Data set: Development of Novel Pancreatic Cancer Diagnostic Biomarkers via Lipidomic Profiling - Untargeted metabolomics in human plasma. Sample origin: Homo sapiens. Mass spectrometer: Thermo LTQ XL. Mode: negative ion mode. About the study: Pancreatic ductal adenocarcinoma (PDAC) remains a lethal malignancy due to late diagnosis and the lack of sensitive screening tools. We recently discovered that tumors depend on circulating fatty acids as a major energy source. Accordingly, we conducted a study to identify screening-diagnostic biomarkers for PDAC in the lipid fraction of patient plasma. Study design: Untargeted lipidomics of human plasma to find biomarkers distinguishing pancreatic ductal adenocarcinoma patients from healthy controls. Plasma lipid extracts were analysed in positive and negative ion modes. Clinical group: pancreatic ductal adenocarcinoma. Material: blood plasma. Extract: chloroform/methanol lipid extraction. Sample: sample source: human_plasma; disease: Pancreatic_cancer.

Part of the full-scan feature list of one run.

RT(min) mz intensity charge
4.12 215.2 6.2e4 -
4.13 313.3 2.5e5 -
4.13 297.2 1.7e5 -
4.14 566.3 9.2e5 1
4.16 478.3 1.9e5 -
4.18 301.2 2.1e5 -
4.18 229.2 9.3e4 -
4.18 243.2 7.9e4 -
4.20 271.2 1.4e6 1
4.23 277.2 1.5e5 -
4.23 335.2 1.2e5 -
4.23 311.3 7.8e4 -
4.26 436.3 1.0e5 -
4.27 409.3 1.1e5 -
4.28 215.2 5.6e4 -
4.31 360.3 9.7e4 -
4.31 554.3 7.3e4 -
4.34 465.3 1.3e5 -
4.34 181.0 1.1e5 -
4.34 325.3 8.3e4 -
4.34 253.2 8.1e4 -
4.34 353.3 7.3e4 -
4.35 103.0 7.9e4 -
4.35 339.3 7.8e4 -
4.38 327.2 1.5e6 1
4.38 363.2 7.5e5 1
4.38 365.2 2.4e5 -
4.38 395.2 1.0e5 -
4.39 283.2 8.1e4 -
4.42 659.5 1.4e5 -
4.42 568.4 1.2e5 -
4.43 479.4 1.3e5 -
4.44 303.2 5.2e5 1
4.44 339.2 8.3e4 -
4.47 349.3 2.9e6 1
4.47 351.3 9.4e5 1
4.47 376.3 1.6e5 -
4.48 391.3 3.6e5 -
4.49 359.3 8.3e5 1
4.51 279.2 8.7e5 1
4.51 313.3 3.5e5 -
4.51 299.3 3.1e5 -
4.51 445.3 1.6e5 -
4.52 341.3 3.8e5 -
4.52 339.3 9.2e4 -
4.52 271.2 8.3e4 -
4.53 480.3 2.4e5 -
4.53 329.2 1.8e5 -
4.55 568.4 9.0e5 1
4.57 173.1 1.3e5 -
4.57 229.2 1.0e5 -
4.57 257.2 8.5e4 -
4.58 243.2 8.1e4 -
4.58 201.1 7.5e4 -
4.59 465.3 9.8e5 1
4.59 493.4 9.1e4 -
4.65 329.2 1.2e5 -
4.66 187.1 8.0e4 -
4.69 299.3 4.6e5 1
4.71 363.3 2.7e5 -
4.74 373.3 1.6e5 -
4.75 305.2 3.2e5 -
4.76 255.2 9.5e5 -
4.76 369.3 4.3e5 -
4.76 301.2 2.4e5 -
4.76 447.3 2.2e5 -
4.76 339.3 1.7e5 -
4.76 367.3 1.6e5 -
4.76 327.3 6.6e5 -
4.76 355.3 5.8e5 1
4.76 341.3 5.4e5 -
4.76 313.3 2.5e5 -
4.76 353.3 1.9e5 -
4.76 381.3 1.8e5 -
4.76 325.3 1.7e5 -
4.77 113.0 7.6e5 -
4.77 181.0 1.7e5 -
4.80 317.2 2.3e5 -
4.82 331.3 4.2e5 -
4.83 281.2 4.0e6 1
4.83 327.3 7.9e5 -
4.83 355.3 5.0e5 -
4.83 369.3 4.2e5 -
4.83 563.5 2.2e5 -
4.83 409.4 1.3e5 -
4.83 342.3 1.2e5 -
4.84 383.3 2.6e5 -
4.84 395.3 1.3e5 -
4.86 397.4 1.7e5 -
4.87 334.3 1.9e5 -
4.87 285.2 8.7e4 -
4.88 393.3 2.0e5 -
4.91 229.2 8.9e4 -
4.91 257.2 8.3e4 -
4.91 243.2 7.4e4 -
4.91 271.2 7.1e4 -
4.92 173.1 1.1e5 -
4.92 201.1 7.7e4 -
4.92 215.2 6.9e4 -
4.92 103.0 6.6e4 -
4.97 377.3 3.3e6 1
4.97 379.3 1.0e6 1
4.97 387.3 7.3e5 1
4.97 404.3 3.4e5 1
5.01 564.3 3.5e5 1
5.01 346.2 3.5e5 -
5.04 201.1 6.6e4 -
5.04 187.1 6.5e4 -
5.04 257.2 6.4e4 -
5.05 215.1 5.2e4 -
5.09 447.4 6.6e4 -
5.09 250.1 4.6e4 -
5.11 391.3 5.6e4 -
5.11 405.3 5.6e4 -
5.12 139.0 5.1e4 -
5.14 419.3 6.2e4 -
5.14 433.3 4.5e4 -
5.19 173.1 9.3e4 -
5.19 229.2 7.0e4 -
5.19 257.2 6.9e4 -
5.20 215.2 5.4e4 -
5.23 117.0 5.8e4 -
5.24 271.2 6.1e4 -
5.25 397.4 1.3e5 -
5.28 165.0 6.1e4 -
5.28 319.2 1.1e5 -
5.28 409.4 7.2e4 -
5.29 329.3 1.2e5 -
5.30 283.3 5.1e5 1
5.32 374.3 1.1e5 -
5.32 367.3 9.0e4 -
5.33 372.3 3.5e5 -
5.33 369.3 2.7e5 1
5.33 397.4 2.2e5 -
5.33 381.3 8.7e4 -
5.33 395.4 7.4e4 -
5.34 355.3 2.7e5 -
5.34 383.4 2.5e5 -
5.34 411.4 1.7e5 -
5.34 309.3 1.3e5 -
5.34 353.3 1.3e5 -
5.34 313.3 1.1e5 -
5.34 285.2 1.0e5 -
5.34 425.4 8.7e4 -
5.34 367.3 7.0e4 -
5.35 299.3 1.1e5 -
5.35 257.2 1.0e5 -
5.35 271.2 9.7e4 -
5.35 117.0 7.5e4 -
5.36 229.2 1.0e5 -
5.38 229.2 1.2e5 -
5.38 243.2 1.0e5 -
5.39 187.1 9.8e4 -
5.40 173.1 1.4e5 -
5.40 201.1 9.0e4 -
5.40 215.2 8.3e4 -
5.40 215.1 7.1e4 -
5.41 187.1 1.1e5 -
5.41 243.2 8.7e4 -
5.45 405.3 1.1e5 -
5.45 139.0 7.7e4 -
5.45 419.3 7.6e4 -
5.45 165.0 5.5e4 -
5.46 447.4 6.7e4 -
5.46 391.3 6.2e4 -
5.46 461.4 4.5e4 -
5.52 885.5 9.4e4 1
5.58 91.0 4.1e4 -
5.68 91.0 3.6e4 -
5.74 117.0 4.2e4 -
5.75 355.3 4.7e4 -
5.80 381.3 4.5e4 -
5.83 229.1 4.7e4 -
5.86 201.1 5.0e4 -
5.88 229.2 7.4e4 -
5.88 425.4 4.5e4 -
5.88 313.3 4.3e4 -
5.88 159.1 3.6e4 -
5.90 103.0 3.4e4 -
6.01 173.1 9.9e4 -
6.03 719.5 6.9e4 -
6.08 643.6 6.2e4 -
6.09 229.2 7.2e4 -
6.13 173.1 1.1e5 -
6.13 138.0 2.7e4 -
6.15 745.5 7.9e4 1
6.22 215.2 6.0e4 -
6.22 285.2 5.2e4 -
6.22 327.3 3.6e4 -
6.22 355.3 3.1e4 -
6.22 341.3 3.1e4 -
6.23 181.0 4.6e4 -
6.23 293.2 3.8e4 -
6.24 103.0 3.6e4 -
6.25 173.1 1.2e5 -
6.25 229.2 7.8e4 -
6.25 201.1 7.2e4 -
6.25 243.2 6.9e4 -
6.26 187.1 8.3e4 -
6.26 257.2 6.2e4 -
6.44 173.1 1.2e5 -
6.45 215.2 4.8e4 -
6.46 383.4 3.1e4 -
6.47 173.1 1.2e5 -
6.47 145.1 4.7e4 -
6.47 131.1 2.6e4 -
6.49 159.1 4.8e4 -
6.52 824.5 6.5e4 1
6.57 173.1 1.0e5 -
6.60 138.0 3.3e4 -
6.60 181.0 2.0e4 -
6.65 169.0 1.9e4 -
6.66 91.0 2.6e4 -
6.71 747.6 2.4e5 1
6.71 737.5 1.1e4 -
6.81 850.6 6.0e4 1
6.88 776.5 4.1e4 1
6.93 582.5 1.1e4 -
6.95 826.6 9.7e4 1
7.03 852.6 1.2e4 -
7.08 802.6 1.2e5 1
7.15 250.1 1.3e5 1
7.24 201.1 4.2e4 -
7.24 131.1 1.8e4 -
7.25 173.1 7.6e4 -
7.25 215.2 3.2e4 -
7.25 138.0 2.6e4 -
7.25 293.2 1.7e4 -
7.27 187.1 5.0e4 -
7.27 229.2 4.0e4 -
7.27 257.2 3.0e4 -
7.27 285.2 2.4e4 -
7.27 239.1 1.7e4 -
7.39 722.5 1.3e5 1
7.40 828.6 5.4e4 1
7.40 439.4 2.6e4 -
7.42 395.4 7.1e4 -
7.42 381.4 6.4e4 -
7.42 423.4 5.3e4 -
7.42 437.4 3.7e4 -
7.42 327.3 3.5e4 -
7.42 243.2 3.3e4 -
7.43 409.4 5.3e4 -
7.43 299.3 3.9e4 -
7.43 257.2 3.6e4 -
7.43 271.2 3.5e4 -
7.43 451.4 2.7e4 -
7.43 367.4 2.5e4 -
7.45 113.0 5.7e5 -
7.45 748.5 1.4e5 1
7.46 355.3 3.1e4 -
7.47 313.3 3.2e4 -
7.47 341.3 2.9e4 -
7.47 369.3 2.5e4 -
7.48 285.2 3.4e4 -
7.48 91.0 2.6e4 -
7.49 243.2 3.7e4 -
7.50 187.1 3.2e4 -
7.53 173.1 6.5e4 -
7.55 201.1 4.0e4 -
7.55 229.2 4.0e4 -
7.55 215.2 3.2e4 -
7.55 145.1 3.0e4 -
7.57 187.1 4.4e4 -
7.57 159.1 3.1e4 -
7.57 138.0 2.4e4 -
7.63 775.6 4.5e4 1
7.67 778.6 1.6e4 -
7.69 878.6 1.2e4 -
7.76 804.6 1.3e5 1
7.82 806.6 1.5e4 -
7.94 854.6 4.5e4 1
7.99 239.1 1.6e4 -
7.99 327.3 1.5e4 -
7.99 341.3 1.2e4 -
8.04 293.2 1.5e4 -
8.06 250.1 1.3e5 1
8.12 830.6 8.2e4 1
8.19 91.0 1.9e4 -
8.26 201.1 5.8e4 -
8.27 173.1 1.1e5 -
8.27 341.3 1.9e4 -
8.33 201.1 5.5e4 -
8.34 243.2 4.5e4 -
8.34 181.0 2.2e4 -
8.35 215.2 4.5e4 -
8.40 750.5 2.8e4 -
8.50 856.6 4.2e4 1
8.51 251.1 1.6e4 -
8.58 138.0 3.3e4 -
8.63 243.2 4.7e4 -
8.65 229.2 6.3e4 -
8.65 201.1 6.3e4 -
8.66 173.1 1.4e5 -
8.66 145.1 5.8e4 -
8.66 181.0 3.2e4 -
8.67 131.1 3.1e4 -
8.70 159.1 5.4e4 -
8.70 341.3 2.2e4 -
8.71 229.2 6.4e4 -
8.72 103.0 2.2e4 -
8.73 187.1 8.4e4 -
8.81 803.6 3.5e4 -
9.01 169.0 2.4e4 -
9.01 239.1 1.9e4 -
9.01 251.1 1.7e4 -
9.01 91.0 1.6e4 -
9.03 832.6 5.3e4 1
9.11 855.7 1.6e4 -
9.27 243.2 5.5e4 -
9.27 215.2 5.2e4 -
9.28 173.1 1.2e5 -
9.28 201.1 7.3e4 -
9.28 157.0 2.3e4 -
9.33 173.1 1.1e5 -
9.33 341.3 2.1e4 -
9.35 201.1 6.4e4 -
9.39 243.2 5.1e4 -
9.39 175.0 2.6e4 -
9.43 243.2 4.9e4 -
9.44 201.1 6.3e4 -
9.45 341.3 2.1e4 -
9.58 157.0 2.4e4 -
9.59 243.2 4.9e4 -
9.60 201.1 6.0e4 -
9.67 201.1 6.0e4 -
9.67 293.2 3.0e4 -
9.81 215.2 4.2e4 -
9.82 157.0 2.6e4 -
9.84 243.2 5.2e4 -
9.84 271.2 4.4e4 -
9.84 187.1 4.4e4 -
9.84 313.3 3.7e4 -
9.84 139.0 2.9e4 -
9.89 327.3 2.7e4 -
10.02 243.2 4.8e4 -
10.02 105.0 2.3e4 -
10.03 181.0 7.9e4 -
10.03 103.0 6.6e4 -
10.03 201.1 6.1e4 -
10.03 249.0 6.0e4 -
10.03 130.0 5.3e4 -
10.03 238.9 2.6e4 -
10.23 175.0 3.5e4 -
10.25 201.1 5.5e4 -
10.25 243.2 4.4e4 -
10.25 215.2 4.1e4 -
10.26 327.3 2.0e4 -
10.37 169.0 1.8e4 -
10.38 831.7 2.9e4 -
10.41 857.7 3.3e4 1
10.57 243.2 4.9e4 -
10.57 215.2 4.9e4 -
10.65 215.2 4.4e4 -
10.65 327.3 2.3e4 -
10.67 201.1 5.6e4 -
10.67 243.2 4.8e4 -
10.68 159.1 3.2e4 -
10.84 656.6 4.9e4 -
10.84 682.6 3.8e4 1
10.84 666.6 3.5e4 -
10.84 692.6 2.7e4 -
11.02 201.1 5.0e4 -
11.02 243.2 4.2e4 -
11.08 201.1 4.7e4 -
11.11 243.2 4.1e4 -
11.16 238.9 2.9e4 -
11.16 105.0 2.7e4 -
11.16 157.0 2.3e4 -
11.32 243.2 4.1e4 -
11.35 215.2 4.0e4 -
11.35 327.3 2.2e4 -
11.46 215.2 3.7e4 -
11.61 243.2 5.0e4 -
11.61 293.2 2.6e4 -
11.68 327.3 2.5e4 -
11.84 670.6 3.7e4 -
12.02 293.2 2.2e4 -
12.05 327.3 2.1e4 -
12.15 243.2 4.5e4 -
12.15 139.0 3.5e4 -
12.15 213.0 3.4e4 -
12.15 105.0 3.3e4 -
12.15 147.0 2.8e4 -
12.17 170.9 2.3e4 -
12.19 238.9 3.5e4 -
12.19 119.9 2.6e4 -
12.33 327.3 2.7e4 -
12.37 201.1 5.7e4 -
12.37 285.2 4.4e4 -
12.42 215.2 4.5e4 -
12.48 201.1 6.0e4 -
12.48 257.2 5.3e4 -
12.48 215.2 4.8e4 -
12.48 159.1 3.5e4 -
12.48 293.2 3.1e4 -
12.55 201.1 5.9e4 -
12.59 215.2 4.3e4 -
12.63 299.3 3.8e4 -
12.90 170.9 2.3e4 -
